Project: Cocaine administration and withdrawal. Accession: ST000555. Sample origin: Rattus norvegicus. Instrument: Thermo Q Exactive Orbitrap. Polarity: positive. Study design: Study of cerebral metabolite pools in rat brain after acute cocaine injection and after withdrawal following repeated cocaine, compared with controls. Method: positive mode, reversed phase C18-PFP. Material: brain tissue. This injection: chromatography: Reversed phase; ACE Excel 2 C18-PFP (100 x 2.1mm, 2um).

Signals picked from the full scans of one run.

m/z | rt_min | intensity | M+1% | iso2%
956.5 | 2.60 | 1.1e5 | - | -
453.8 | 2.60 | 1.0e5 | - | -
663.4 | 2.60 | 5.2e4 | - | -
311.3 | 2.60 | 5.2e4 | - | -
333.1 | 2.60 | 5.1e4 | - | -
312.3 | 2.60 | 4.8e4 | - | -
712.4 | 2.60 | 4.5e4 | - | -
164.1 | 2.60 | 3.3e4 | - | -
486.1 | 2.60 | 2.9e4 | - | -
759.2 | 2.60 | 2.9e4 | - | -
192.2 | 2.60 | 2.7e4 | - | -
956.1 | 2.61 | 1.0e5 | 38 | -
414.0 | 2.61 | 9.3e4 | - | -
711.8 | 2.61 | 7.2e4 | 33 | -
755.1 | 2.61 | 5.4e4 | - | -
582.0 | 2.61 | 2.7e4 | - | -
852.7 | 2.62 | 4.4e4 | - | -
213.0 | 2.62 | 3.7e4 | - | -
519.0 | 2.62 | 3.2e4 | 45 | -
721.4 | 2.62 | 2.9e4 | - | -
691.7 | 2.62 | 6.4e4 | - | -
720.1 | 2.62 | 5.9e4 | - | -
427.2 | 2.62 | 4.9e4 | - | -
720.9 | 2.62 | 4.7e4 | - | -
627.4 | 2.62 | 4.4e4 | - | -
600.4 | 2.62 | 4.3e4 | 42 | -
209.1 | 2.62 | 4.3e4 | - | -
92.6 | 2.62 | 3.1e4 | - | -
872.7 | 2.62 | 3.0e4 | - | -
920.8 | 2.62 | 2.7e4 | - | -
526.2 | 2.63 | 8.0e4 | - | -
690.9 | 2.63 | 7.0e4 | - | -
295.2 | 2.63 | 6.8e4 | 23 | -
580.2 | 2.63 | 6.5e4 | - | -
899.9 | 2.63 | 6.0e4 | - | -
327.2 | 2.63 | 4.8e4 | - | -
622.8 | 2.63 | 3.7e4 | - | -
349.2 | 2.63 | 3.4e4 | - | -
557.6 | 2.63 | 2.9e4 | - | -
180.2 | 2.64 | 1.0e5 | - | -
502.4 | 2.64 | 6.8e4 | - | -
834.8 | 2.64 | 6.5e4 | 37 | -
527.1 | 2.64 | 4.8e4 | - | -
224.1 | 2.64 | 3.6e4 | - | -
681.4 | 2.64 | 2.7e4 | - | -
784.7 | 2.64 | 1.0e5 | - | -
375.2 | 2.64 | 4.3e4 | 27 | -
836.6 | 2.64 | 4.0e4 | - | -
766.2 | 2.64 | 3.2e4 | - | -
700.8 | 2.64 | 2.9e4 | - | -
529.1 | 2.64 | 2.7e4 | - | -
757.6 | 2.65 | 6.5e4 | - | -
765.5 | 2.65 | 6.4e4 | - | -
529.5 | 2.65 | 3.0e4 | 49 | -
929.7 | 2.65 | 2.6e4 | - | -
756.9 | 2.66 | 7.6e4 | - | -
489.1 | 2.66 | 4.4e4 | 34 | -
184.1 | 2.66 | 3.0e4 | - | -
251.2 | 2.66 | 1.0e5 | 22 | 15
267.9 | 2.66 | 1.0e5 | 21 | -
488.5 | 2.66 | 6.9e4 | - | -
674.1 | 2.66 | 6.0e4 | - | -
212.2 | 2.66 | 5.8e4 | - | -
539.6 | 2.66 | 4.4e4 | - | -
597.0 | 2.66 | 2.6e4 | - | -
751.5 | 2.67 | 1.0e5 | 32 | -
302.2 | 2.67 | 9.9e4 | 28 | -
357.1 | 2.67 | 4.9e4 | - | -
801.8 | 2.67 | 4.1e4 | - | -
750.9 | 2.67 | 3.8e4 | - | -
651.0 | 2.67 | 3.6e4 | 66 | -
597.8 | 2.68 | 7.9e4 | 61 | -
856.0 | 2.68 | 5.7e4 | - | -
621.5 | 2.68 | 4.5e4 | - | -
898.7 | 2.68 | 2.7e4 | - | -
349.8 | 2.68 | 6.7e4 | - | -
259.9 | 2.68 | 6.4e4 | - | -
564.6 | 2.68 | 4.9e4 | - | -
313.1 | 2.68 | 4.3e4 | - | -
560.2 | 2.68 | 4.3e4 | - | -
860.2 | 2.68 | 4.0e4 | - | -
331.0 | 2.68 | 4.0e4 | - | -
722.3 | 2.68 | 3.8e4 | 62 | -
233.1 | 2.68 | 3.7e4 | - | -
368.7 | 2.68 | 3.1e4 | - | -
230.2 | 2.68 | 3.0e4 | - | -
834.0 | 2.68 | 2.7e4 | - | -
154.2 | 2.69 | 1.1e5 | - | -
347.9 | 2.69 | 6.9e4 | 33 | -
156.2 | 2.69 | 5.3e4 | - | -
230.6 | 2.69 | 3.2e4 | - | -
312.8 | 2.69 | 3.1e4 | - | -
780.9 | 2.69 | 3.0e4 | - | -
663.7 | 2.69 | 3.0e4 | - | -
290.9 | 2.69 | 2.9e4 | - | -
896.3 | 2.69 | 2.8e4 | - | -
350.9 | 2.70 | 1.1e5 | 29 | -
231.3 | 2.70 | 1.1e5 | - | -
987.5 | 2.70 | 5.5e4 | 37 | -
369.9 | 2.70 | 4.5e4 | - | -
